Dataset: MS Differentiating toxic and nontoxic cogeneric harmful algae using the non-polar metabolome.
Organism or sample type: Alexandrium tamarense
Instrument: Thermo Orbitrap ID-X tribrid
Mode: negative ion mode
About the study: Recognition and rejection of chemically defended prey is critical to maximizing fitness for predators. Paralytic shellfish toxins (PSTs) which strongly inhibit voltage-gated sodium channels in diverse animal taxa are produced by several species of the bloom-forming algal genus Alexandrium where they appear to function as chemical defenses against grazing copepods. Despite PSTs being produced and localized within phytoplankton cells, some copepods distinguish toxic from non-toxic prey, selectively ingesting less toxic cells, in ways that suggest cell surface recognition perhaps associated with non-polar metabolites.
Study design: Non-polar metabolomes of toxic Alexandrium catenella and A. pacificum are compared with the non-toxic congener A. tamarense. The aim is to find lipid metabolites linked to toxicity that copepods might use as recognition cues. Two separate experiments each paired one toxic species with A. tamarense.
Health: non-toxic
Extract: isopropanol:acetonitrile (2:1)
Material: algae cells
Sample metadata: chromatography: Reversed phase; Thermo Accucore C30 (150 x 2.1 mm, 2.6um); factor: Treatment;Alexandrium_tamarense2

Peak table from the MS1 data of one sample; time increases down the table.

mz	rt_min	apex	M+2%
345.104	5.97	2.2e5	-
709.562	5.97	1.7e5	-
679.552	5.98	1.6e5	-
192.989	5.98	1.3e5	-
1145.731	5.99	1.2e5	-
833.575	5.99	1.0e5	-
1255.702	6.00	5.2e5	36
997.579	6.00	2.4e5	-
627.346	6.00	1.7e5	-
817.657	6.01	5.3e5	20
809.609	6.01	1.4e5	-
799.515	6.02	1.2e5	-
731.527	6.03	2.8e5	-
667.515	6.03	2.2e5	-
716.552	6.04	2.7e5	-
843.672	6.04	1.3e5	-
276.992	6.04	1.0e5	-
823.646	6.04	1.0e5	-
785.536	6.04	2.6e5	-
1063.564	6.04	1.8e5	-
845.615	6.04	1.2e5	-
212.911	6.05	1.0e5	-
749.605	6.06	1.4e5	-
493.427	6.07	1.6e5	-
308.998	6.07	1.4e5	-
341.145	6.07	1.4e5	-
1093.736	6.07	1.3e5	-
291.008	6.07	1.3e5	-
483.009	6.07	1.2e5	-
537.018	6.07	1.0e5	-
719.594	6.08	6.5e5	15
397.889	6.08	1.2e5	-
1147.713	6.09	2.9e5	34
643.496	6.09	1.2e5	-
819.672	6.10	1.4e5	-
248.961	6.11	3.4e5	-
791.616	6.11	2.2e5	-
654.500	6.12	2.1e5	-
961.699	6.12	1.4e5	45
629.547	6.13	4.9e5	-
693.531	6.13	4.2e5	15
1180.117	6.13	4.1e5	-
638.553	6.13	4.1e5	41
566.551	6.13	3.3e5	-
669.512	6.13	1.4e5	-
762.548	6.13	1.2e5	-
670.563	6.14	2.2e5	-
847.631	6.14	1.3e5	-
1160.857	6.14	1.1e5	-
837.625	6.15	1.3e5	-
1605.082	6.15	1.0e5	-
898.580	6.16	3.4e5	-
749.499	6.16	3.1e5	-
997.583	6.16	2.8e5	-
724.539	6.16	2.8e5	-
723.484	6.16	2.6e5	-
599.528	6.16	1.6e5	-
1576.131	6.16	3.7e5	-
1578.136	6.16	3.0e5	-
899.678	6.16	1.1e5	-
748.503	6.16	1.1e5	-
1028.561	6.17	2.3e5	-
1431.879	6.17	1.6e5	63
1962.149	6.17	1.3e5	-
1797.166	6.17	1.2e5	-
745.610	6.17	1.1e5	-
677.545	6.18	1.4e5	-
1952.147	6.18	1.3e5	-
1066.577	6.18	1.1e5	-
1577.134	6.19	3.6e5	-
1334.750	6.19	3.0e5	-
173.435	6.19	2.1e5	-
1148.549	6.19	1.7e5	-
686.549	6.19	1.5e5	-
1093.666	6.19	1.3e5	-
1063.564	6.19	1.2e5	-
1123.553	6.19	1.1e5	-
1786.168	6.19	1.1e5	-
1265.673	6.19	1.0e5	-
810.556	6.20	6.5e5	13
1108.588	6.20	1.3e5	-
764.566	6.21	3.3e5	-
1396.766	6.21	2.4e5	-
1663.153	6.21	2.1e5	72
1161.562	6.21	1.5e5	-
927.549	6.21	1.5e5	-
1143.571	6.21	1.1e5	46
1226.578	6.21	1.1e5	-
707.527	6.22	4.1e5	-
723.535	6.22	3.3e5	-
1147.546	6.22	2.6e5	-
173.436	6.22	2.0e5	-
706.531	6.22	1.6e5	-
1631.098	6.22	1.4e5	-
1901.260	6.22	1.2e5	-
1097.731	6.22	1.2e5	-
1111.565	6.22	1.2e5	-
1903.094	6.22	1.1e5	-
1266.675	6.22	1.1e5	-
775.515	6.23	2.4e5	-
959.699	6.24	3.9e5	-
1848.082	6.24	2.0e5	-
935.519	6.25	5.1e5	15
1321.330	6.25	2.0e5	-
1011.715	6.25	1.5e5	-
815.641	6.25	1.2e5	-
467.014	6.25	1.1e5	-
505.011	6.25	1.0e5	-
1047.681	6.26	1.6e5	-
783.633	6.26	1.2e5	-
194.989	6.26	1.0e5	-
715.646	6.27	2.3e5	-
844.595	6.27	1.1e5	-
1954.062	6.28	1.9e5	-
828.657	6.28	1.7e5	-
996.676	6.28	4.3e5	17
692.340	6.28	1.9e5	-
937.524	6.28	1.2e5	-
771.615	6.29	2.1e5	-
1101.468	6.31	4.7e5	43
797.630	6.31	1.5e5	-
818.660	6.31	1.3e5	-
721.562	6.31	1.1e5	-
827.514	6.32	4.4e5	16
977.462	6.32	3.3e5	64
1945.978	6.32	2.2e5	-
783.559	6.32	2.2e5	-
1071.473	6.32	1.8e5	44
765.600	6.32	1.1e5	-
713.536	6.33	3.2e5	-
791.616	6.33	2.2e5	31
824.535	6.33	2.2e5	-
1037.731	6.33	1.8e5	-
523.002	6.33	1.1e5	-
756.547	6.34	5.9e5	-
773.630	6.34	4.2e5	-
993.704	6.34	2.4e5	-
703.507	6.34	1.7e5	33
801.625	6.34	1.3e5	-
1124.469	6.34	1.0e5	-
509.459	6.35	2.3e5	-
1410.069	6.35	1.7e5	51
1123.713	6.35	1.3e5	-
731.528	6.36	2.6e5	-
1069.757	6.36	1.6e5	-
931.500	6.37	1.6e5	56
819.672	6.37	1.4e5	-
1481.894	6.37	1.4e5	-
1281.832	6.38	6.3e5	29
818.592	6.38	5.2e5	17
1147.746	6.38	4.8e5	38
813.598	6.38	2.3e5	-
899.678	6.38	1.2e5	-
851.641	6.39	2.5e5	-
1680.111	6.39	1.6e5	95
729.661	6.39	1.3e5	-
437.023	6.39	1.3e5	-
1018.776	6.39	1.1e5	-
1259.749	6.40	1.0e5	-
1125.549	6.40	6.3e5	39
1035.441	6.40	2.2e5	-
1001.543	6.41	5.6e5	46
1071.715	6.41	2.7e5	-
1348.765	6.41	2.0e5	-
1028.561	6.41	1.8e5	-
883.613	6.41	1.3e5	-
168.836	6.41	1.0e5	-
170.833	6.42	1.7e5	-
1017.772	6.42	1.4e5	-
551.034	6.42	1.1e5	-
815.626	6.43	6.2e5	15
1254.793	6.43	2.0e5	-
1579.084	6.43	1.6e5	-
1114.815	6.43	1.5e5	-
987.715	6.43	1.4e5	-
1108.817	6.43	1.3e5	-
1801.229	6.43	1.2e5	-
1210.006	6.44	6.3e5	30
725.499	6.44	6.2e5	-
1141.686	6.44	2.4e5	-
1236.003	6.44	2.1e5	-
1025.586	6.44	1.9e5	-
1362.965	6.44	1.6e5	-
724.503	6.44	1.3e5	-
1094.801	6.44	1.3e5	-
1055.560	6.44	1.0e5	-
1407.879	6.45	5.4e5	37
719.532	6.45	3.9e5	-
1307.847	6.45	2.4e5	27
173.435	6.45	2.2e5	-
1117.804	6.45	1.6e5	-
843.672	6.45	1.4e5	-
1149.539	6.45	1.3e5	90
975.682	6.45	1.2e5	-
935.699	6.45	1.1e5	-
453.432	6.45	1.1e5	-
722.594	6.46	6.2e5	16
613.504	6.46	4.9e5	-
1236.021	6.46	3.9e5	28
1455.912	6.46	2.5e5	63
